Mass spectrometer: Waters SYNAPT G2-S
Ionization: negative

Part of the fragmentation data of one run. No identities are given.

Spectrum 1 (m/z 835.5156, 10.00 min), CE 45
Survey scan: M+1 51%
{78.959, 8}
{96.970, 3}
{152.995, 23}
{223.000, 10}
{241.010, 35}
{242.013, 4}
{253.216, 5}
{255.231, 98}
{256.234, 17}
{259.021, 3}
{279.229, 6}
{281.246, 100}
{282.249, 20}
{283.261, 49}
{284.265, 9}
{391.219, 3}

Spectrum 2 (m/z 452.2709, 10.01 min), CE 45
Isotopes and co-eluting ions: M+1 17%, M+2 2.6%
{78.957, 15}
{78.960, 12}
{96.010, 17}
{102.934, 21}
{127.110, 10}
{151.117, 15}
{152.994, 20}
{193.055, 10}
{195.071, 11}
{196.040, 10}
{237.224, 11}
{255.230, 22}
{275.147, 11}
{283.132, 10}
{305.878, 13}
{313.145, 11}
{323.233, 17}
{325.253, 21}
{350.268, 23}
{357.217, 11}
{361.211, 13}
{361.252, 12}
{375.267, 13}
{378.250, 18}
{391.261, 11}
{393.273, 100}
{408.287, 21}
{409.303, 19}

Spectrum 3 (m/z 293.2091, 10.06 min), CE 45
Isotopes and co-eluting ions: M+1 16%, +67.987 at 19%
{65.951, 37}
{81.952, 36}
{95.953, 30}
{96.960, 100}
{96.965, 31}
{113.098, 30}
{131.050, 35}
{153.020, 39}
{251.081, 27}
{288.966, 25}

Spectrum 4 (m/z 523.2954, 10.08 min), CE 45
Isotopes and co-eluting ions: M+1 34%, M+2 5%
{78.959, 3}
{96.960, 4}
{152.995, 25}
{239.236, 4}
{241.219, 4}
{283.260, 7}
{323.235, 3}
{325.250, 18}
{326.254, 5}
{327.263, 5}
{327.273, 3}
{355.264, 4}
{393.312, 4}
{409.306, 9}
{410.314, 3}
{411.318, 3}
{411.325, 3}
{437.303, 4}
{457.325, 100}
{458.329, 27}

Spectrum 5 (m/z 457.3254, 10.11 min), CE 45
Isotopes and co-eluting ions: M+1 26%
{189.127, 7}
{307.204, 4}
{309.221, 4}
{323.234, 12}
{325.250, 100}
{326.246, 6}
{326.254, 23}
{327.264, 15}
{339.267, 4}
{377.242, 5}
{377.279, 6}
{379.253, 7}
{391.298, 15}
{392.299, 6}
{393.273, 13}
{393.311, 5}
{395.290, 14}
{396.295, 4}
{407.291, 9}
{409.306, 36}
{410.307, 11}
{411.322, 15}
{412.323, 4}
{421.269, 4}
{422.270, 4}
{427.281, 8}
{437.301, 12}
{457.325, 86}

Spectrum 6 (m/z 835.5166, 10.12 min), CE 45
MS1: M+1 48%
{78.960, 8}
{152.995, 21}
{223.000, 10}
{241.010, 35}
{253.216, 3}
{255.231, 94}
{256.235, 20}
{259.020, 3}
{279.229, 6}
{280.234, 6}
{281.246, 100}
{282.249, 19}
{283.262, 46}
{284.265, 9}
{297.036, 4}
{553.271, 3}

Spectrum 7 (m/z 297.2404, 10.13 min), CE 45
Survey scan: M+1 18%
{119.049, 48}
{183.013, 62}
{184.014, 100}
{216.037, 55}
{219.858, 52}

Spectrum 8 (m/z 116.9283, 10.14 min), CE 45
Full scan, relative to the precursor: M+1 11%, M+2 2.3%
{99.926, 100}
{100.925, 37}

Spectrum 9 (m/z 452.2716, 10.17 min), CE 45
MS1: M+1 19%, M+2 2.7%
{78.959, 45}
{122.002, 5}
{140.011, 19}
{152.995, 10}
{196.037, 7}
{237.221, 7}
{255.231, 100}
{256.233, 17}
{257.237, 5}

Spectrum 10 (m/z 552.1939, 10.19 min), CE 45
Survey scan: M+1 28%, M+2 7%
{78.959, 50}
{93.942, 9}
{96.970, 18}
{99.925, 9}
{100.935, 21}
{102.016, 8}
{111.045, 10}
{138.050, 12}
{141.958, 10}
{148.908, 8}
{152.995, 100}
{154.938, 13}
{162.127, 10}
{162.888, 9}
{163.111, 10}
{163.897, 61}
{164.902, 55}
{165.903, 18}
{179.892, 9}
{190.937, 10}
{224.066, 8}
{255.231, 97}
{256.227, 10}
{256.233, 30}
{281.242, 12}
{283.262, 69}
{311.292, 11}
{403.257, 13}

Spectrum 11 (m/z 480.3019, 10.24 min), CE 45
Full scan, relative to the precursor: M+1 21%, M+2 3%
{78.959, 15}
{79.957, 4}
{96.960, 36}
{98.957, 4}
{125.061, 6}
{152.995, 6}
{168.044, 6}
{215.137, 3}
{224.063, 5}
{230.090, 3}
{237.223, 10}
{240.019, 3}
{255.231, 100}
{256.233, 8}
{257.237, 5}

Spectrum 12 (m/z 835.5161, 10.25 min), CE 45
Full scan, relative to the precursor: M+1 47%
{78.959, 7}
{152.996, 20}
{223.000, 7}
{241.010, 36}
{242.015, 3}
{253.218, 3}
{255.231, 100}
{256.234, 21}
{259.021, 4}
{279.230, 6}
{280.234, 5}
{281.246, 98}
{282.249, 20}
{283.261, 40}
{284.264, 9}
{297.035, 3}
{391.219, 5}

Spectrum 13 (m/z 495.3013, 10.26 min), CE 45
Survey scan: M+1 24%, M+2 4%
{78.959, 34}
{96.960, 12}
{96.970, 8}
{150.979, 3}
{152.995, 100}
{153.999, 3}
{167.011, 6}
{171.006, 4}
{265.251, 9}
{267.268, 23}

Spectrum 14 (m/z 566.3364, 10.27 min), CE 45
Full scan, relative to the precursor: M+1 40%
{78.959, 57}
{100.934, 21}
{101.061, 7}
{122.004, 9}
{137.086, 7}
{140.011, 27}
{147.985, 8}
{152.994, 26}
{171.103, 10}
{182.126, 8}
{196.037, 32}
{228.064, 7}
{237.218, 21}
{239.236, 100}
{240.235, 9}
{240.243, 14}
{241.105, 7}
{255.231, 83}
{256.108, 7}
{269.245, 50}
{279.231, 8}
{281.246, 89}
{282.245, 15}
{283.260, 43}
{285.104, 8}
{287.124, 9}
{288.158, 8}
{428.151, 11}

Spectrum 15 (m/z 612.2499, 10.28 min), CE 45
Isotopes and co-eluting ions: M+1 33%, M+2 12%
{96.970, 27}
{99.929, 19}
{100.934, 51}
{116.928, 100}
{152.995, 57}
{171.103, 16}
{190.945, 20}
{191.953, 17}
{207.101, 20}
{207.107, 34}
{211.167, 24}
{222.115, 30}
{233.071, 24}
{255.232, 49}
{258.148, 17}
{264.156, 34}
{265.141, 40}
{283.263, 37}
{284.267, 21}
{286.024, 17}
{329.173, 32}
{338.078, 21}
{366.199, 18}
{366.206, 20}
{399.094, 26}
{415.153, 19}
{417.128, 17}
{428.089, 19}

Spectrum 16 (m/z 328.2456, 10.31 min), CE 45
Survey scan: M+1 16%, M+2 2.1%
{74.025, 37}
{75.026, 44}
{79.960, 54}
{97.030, 54}
{116.033, 46}
{117.034, 56}
{119.052, 42}
{119.086, 36}
{119.989, 37}
{125.061, 62}
{132.997, 29}
{163.042, 40}
{178.175, 71}
{185.005, 94}
{190.059, 38}
{191.071, 65}
{192.081, 42}
{204.149, 100}
{225.092, 54}
{230.058, 52}
{233.249, 27}
{254.895, 56}
{271.023, 38}
{300.038, 37}

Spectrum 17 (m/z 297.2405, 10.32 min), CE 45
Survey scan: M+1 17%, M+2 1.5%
{115.940, 42}
{116.929, 20}
{119.049, 52}
{183.008, 27}
{183.015, 34}
{185.008, 100}
{191.105, 23}

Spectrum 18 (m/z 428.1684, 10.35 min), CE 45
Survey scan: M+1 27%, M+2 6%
{96.961, 57}
{100.925, 42}
{111.046, 59}
{116.928, 100}
{124.016, 57}
{125.063, 58}
{137.023, 55}
{137.061, 42}
{143.119, 51}
{143.895, 48}
{150.068, 54}
{151.079, 54}
{158.903, 45}
{163.033, 45}
{171.107, 49}
{175.070, 42}
{179.028, 60}
{202.051, 58}
{217.158, 69}
{220.984, 48}
{221.061, 45}
{225.068, 60}
{225.980, 67}
{247.168, 42}
{249.114, 60}
{259.097, 42}
{273.114, 54}
{315.147, 42}

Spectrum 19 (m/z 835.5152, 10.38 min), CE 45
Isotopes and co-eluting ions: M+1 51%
{78.959, 7}
{96.970, 3}
{152.995, 20}
{223.000, 8}
{241.010, 35}
{253.216, 3}
{255.231, 93}
{256.234, 17}
{259.020, 3}
{279.230, 4}
{280.234, 4}
{281.246, 100}
{282.249, 22}
{283.261, 41}
{284.265, 7}
{297.034, 3}
{391.220, 3}

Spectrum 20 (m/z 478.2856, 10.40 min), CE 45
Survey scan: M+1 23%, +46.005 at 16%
{78.960, 65}
{79.956, 14}
{95.950, 16}
{96.045, 12}
{96.960, 100}
{116.931, 12}
{125.061, 19}
{140.014, 12}
{149.062, 12}
{152.994, 22}
{163.035, 17}
{191.069, 9}
{207.104, 11}
{212.171, 10}
{220.067, 16}
{223.058, 9}
{227.091, 14}
{255.230, 25}
{260.107, 11}
{263.088, 10}
{264.133, 14}
{275.030, 13}
{282.250, 13}
{283.263, 23}
{304.817, 11}
{337.183, 15}
{416.158, 11}
{434.334, 13}

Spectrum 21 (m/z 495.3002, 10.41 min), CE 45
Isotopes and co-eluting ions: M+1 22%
{78.959, 33}
{96.960, 6}
{96.970, 6}
{150.978, 5}
{152.995, 100}
{265.251, 6}
{267.267, 15}

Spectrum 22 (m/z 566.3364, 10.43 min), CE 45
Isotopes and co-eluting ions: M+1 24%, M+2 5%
{78.959, 7}
{152.995, 4}
{168.043, 4}
{224.068, 6}
{255.230, 4}
{281.246, 100}
{282.249, 22}
{283.261, 7}

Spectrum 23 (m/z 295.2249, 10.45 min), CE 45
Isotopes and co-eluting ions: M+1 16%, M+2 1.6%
{71.016, 44}
{119.048, 74}
{119.119, 100}
{159.894, 85}
{163.890, 50}
{187.051, 67}
{267.038, 44}
{275.047, 97}

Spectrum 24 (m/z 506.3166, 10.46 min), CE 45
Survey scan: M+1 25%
{78.959, 33}
{96.959, 37}
{96.963, 29}
{124.003, 9}
{127.115, 11}
{137.061, 10}
{152.995, 17}
{162.066, 9}
{163.072, 11}
{168.040, 10}
{168.046, 12}
{195.085, 12}
{199.987, 38}
{201.867, 15}
{212.111, 9}
{222.125, 10}
{227.009, 33}
{227.125, 11}
{241.088, 12}
{242.034, 40}
{255.228, 14}
{269.059, 15}
{281.248, 34}
{285.112, 12}
{299.102, 100}
{300.100, 16}
{390.194, 16}
{425.359, 14}

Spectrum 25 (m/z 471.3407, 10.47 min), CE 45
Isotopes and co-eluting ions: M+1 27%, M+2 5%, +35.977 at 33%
{189.126, 6}
{205.158, 57}
{206.162, 5}
{251.080, 3}
{397.307, 3}
{409.305, 6}
{410.307, 3}
{415.198, 3}
{439.198, 7}
{441.213, 13}
{455.227, 100}
{456.230, 35}
{457.244, 64}
{458.246, 16}
{464.938, 3}

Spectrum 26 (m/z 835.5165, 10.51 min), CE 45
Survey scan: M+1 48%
{78.959, 7}
{152.996, 19}
{223.000, 9}
{241.010, 32}
{253.216, 5}
{255.231, 95}
{256.234, 17}
{259.020, 4}
{279.230, 5}
{280.233, 4}
{281.246, 100}
{282.249, 18}
{283.262, 32}
{284.265, 6}
{297.035, 4}

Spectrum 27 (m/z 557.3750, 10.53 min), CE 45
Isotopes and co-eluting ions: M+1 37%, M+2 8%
{99.926, 5}
{100.933, 100}
{101.934, 12}
{116.929, 3}
{325.250, 5}
{359.269, 8}
{375.264, 20}
{375.300, 5}
{376.266, 7}
{385.272, 4}
{391.296, 26}
{392.293, 4}
{392.300, 8}
{403.296, 3}
{407.289, 31}
{407.327, 8}
{408.294, 6}
{409.303, 3}
{421.306, 4}
{423.320, 15}
{424.325, 5}
{437.301, 5}
{439.315, 33}
{440.317, 7}
{455.347, 11}

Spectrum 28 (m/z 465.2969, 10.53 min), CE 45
{78.961, 6}
{79.956, 4}
{96.960, 100}
{98.955, 10}
{439.313, 4}

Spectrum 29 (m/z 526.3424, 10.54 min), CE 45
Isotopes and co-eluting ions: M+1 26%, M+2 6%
{78.961, 100}
{106.978, 55}
{125.060, 41}
{133.961, 30}
{137.046, 36}
{148.893, 49}
{152.996, 37}
{160.078, 30}
{171.109, 33}
{178.017, 31}
{178.030, 56}
{187.073, 34}
{188.949, 37}
{192.075, 31}
{195.071, 53}
{200.070, 33}
{202.085, 37}
{205.121, 34}
{207.069, 30}
{215.067, 32}
{217.121, 32}
{219.066, 31}
{236.071, 31}
{243.173, 33}
{247.134, 94}
{260.104, 41}
{329.176, 55}
{370.134, 34}

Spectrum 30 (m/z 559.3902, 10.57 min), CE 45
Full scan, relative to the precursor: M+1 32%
{337.249, 4}
{357.277, 3}
{359.270, 27}
{360.274, 9}
{375.264, 6}
{375.301, 21}
{376.303, 8}
{385.271, 7}
{387.263, 10}
{391.295, 28}
{392.298, 10}
{403.295, 11}
{407.289, 29}
{407.326, 17}
{408.293, 11}
{408.330, 6}
{423.284, 6}
{423.321, 22}
{424.325, 7}
{425.300, 4}
{435.320, 6}
{439.315, 100}
{440.319, 30}
{441.327, 15}
{442.333, 3}
{455.345, 33}
{456.349, 11}
{457.353, 3}
